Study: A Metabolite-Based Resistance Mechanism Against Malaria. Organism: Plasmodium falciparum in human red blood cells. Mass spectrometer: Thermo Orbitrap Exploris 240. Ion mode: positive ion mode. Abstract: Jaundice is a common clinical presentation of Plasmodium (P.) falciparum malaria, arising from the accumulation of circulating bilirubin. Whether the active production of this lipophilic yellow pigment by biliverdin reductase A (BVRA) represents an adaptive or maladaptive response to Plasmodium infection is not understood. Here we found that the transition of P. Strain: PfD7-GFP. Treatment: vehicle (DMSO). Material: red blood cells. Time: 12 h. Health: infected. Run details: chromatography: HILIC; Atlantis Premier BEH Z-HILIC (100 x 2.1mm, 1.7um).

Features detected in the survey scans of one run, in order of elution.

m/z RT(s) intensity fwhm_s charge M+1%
194.1173 663 2.6e5 6 - -
470.1088 663 1.1e5 9 1 18
231.0972 663 7.8e4 18 - -
397.2051 664 7.7e4 8 - -
216.0628 666 5.0e5 7 1 5
238.0448 666 1.1e5 8 - -
194.1172 668 2.6e5 6 - -
142.9383 669 7.0e4 19 - -
144.9819 669 5.9e4 21 - -
369.0754 677 1.1e5 7 - -
890.7640 678 9.3e4 6 - -
890.8825 678 8.1e4 7 - -
797.0529 678 7.7e4 10 - -
891.0002 678 6.7e4 11 - -
308.0770 678 6.3e4 6 - -
346.0375 679 1.1e5 10 - -
796.9475 679 8.4e4 5 - -
450.0217 679 6.9e4 13 - -
346.0464 680 5.5e5 7 1 11
198.1234 680 4.3e5 10 1 9
615.1738 680 4.2e5 6 1 42
637.1558 680 2.5e5 6 1 24
309.0885 680 1.4e5 7 - -
890.7053 680 1.1e5 6 - -
659.1378 680 8.9e4 7 1 24
890.6461 680 8.3e4 9 - -
374.3008 680 7.6e4 34 - -
409.1534 680 7.1e4 6 - -
385.9921 680 6.6e4 12 - -
352.0544 681 2.7e5 12 1 11
364.0103 681 9.9e4 10 - -
797.2635 681 6.7e4 6 - -
179.0482 681 6.2e4 7 - -
368.0283 682 1.1e5 11 - -
308.0794 682 8.5e4 10 - -
890.8232 682 7.0e4 10 - -
890.5871 682 6.0e4 7 - -
374.0363 683 6.5e4 13 - -
194.1172 684 2.4e5 29 - -
206.6531 684 1.6e5 5 - -
841.3889 685 9.3e4 4 - -
841.3333 685 6.6e4 14 - -
309.1288 689 1.2e5 8 1 17
252.1075 689 1.1e5 7 - -
156.1493 691 1.2e5 11 - -
457.1679 691 8.8e4 9 1 24
111.0914 692 5.5e5 26 - -
474.1029 695 2.0e5 7 1 15
185.6296 698 1.0e5 6 - -
797.0000 703 7.1e4 6 - -
411.2959 703 5.9e4 26 - -
90.9764 704 6.1e4 27 - -
137.0454 705 1.7e5 6 - -
446.2601 706 1.0e5 8 1 23
757.3008 707 7.8e4 7 - -
799.1572 707 7.6e4 4 - -
223.6337 707 6.6e4 7 - -
494.8108 708 1.4e5 6 - -
357.2342 708 1.1e5 16 - -
253.0849 708 6.9e4 6 - -
207.1549 709 6.0e4 29 - -
387.0096 710 1.8e5 15 - -
393.0176 710 1.7e5 14 - -
719.0819 710 1.1e5 11 1 28
428.0271 710 8.3e4 14 - -
697.1001 711 3.0e5 9 1 23
303.0675 711 9.1e4 6 - -
178.0084 711 8.7e4 10 - -
179.6269 711 7.9e4 13 - -
408.9915 711 7.8e4 14 - -
358.2463 712 2.6e5 15 - -
841.2222 712 2.4e5 7 - -
890.5284 712 1.8e5 4 - -
428.2860 712 1.4e5 10 1 23
757.2001 712 9.7e4 14 - -
799.2637 712 7.0e4 13 - -
503.1794 712 6.6e4 10 - -
893.0556 712 6.5e4 6 - -
841.6673 712 6.0e4 11 - -
102.1275 713 5.5e5 11 - -
88.0755 713 5.5e5 29 - -
143.1540 713 5.3e5 4 - -
182.1648 713 4.3e5 4 - -
114.0911 713 3.4e5 4 - -
156.1493 713 3.2e5 4 - -
112.0948 713 2.9e5 4 - -
116.1068 713 2.7e5 4 - -
100.1118 713 2.5e5 163 - -
157.1333 713 2.4e5 4 - -
284.2063 713 2.3e5 4 - -
210.1962 713 2.3e5 4 - -
841.1663 713 2.2e5 7 3 83
117.1384 713 2.1e5 4 - -
240.1802 713 2.0e5 25 - -
144.1381 713 1.8e5 4 - -
159.1489 713 1.7e5 4 - -
145.1697 713 1.6e5 4 - -
394.1117 713 1.5e5 4 - -
75.0933 713 1.5e5 4 - -
890.5880 713 1.3e5 5 - -
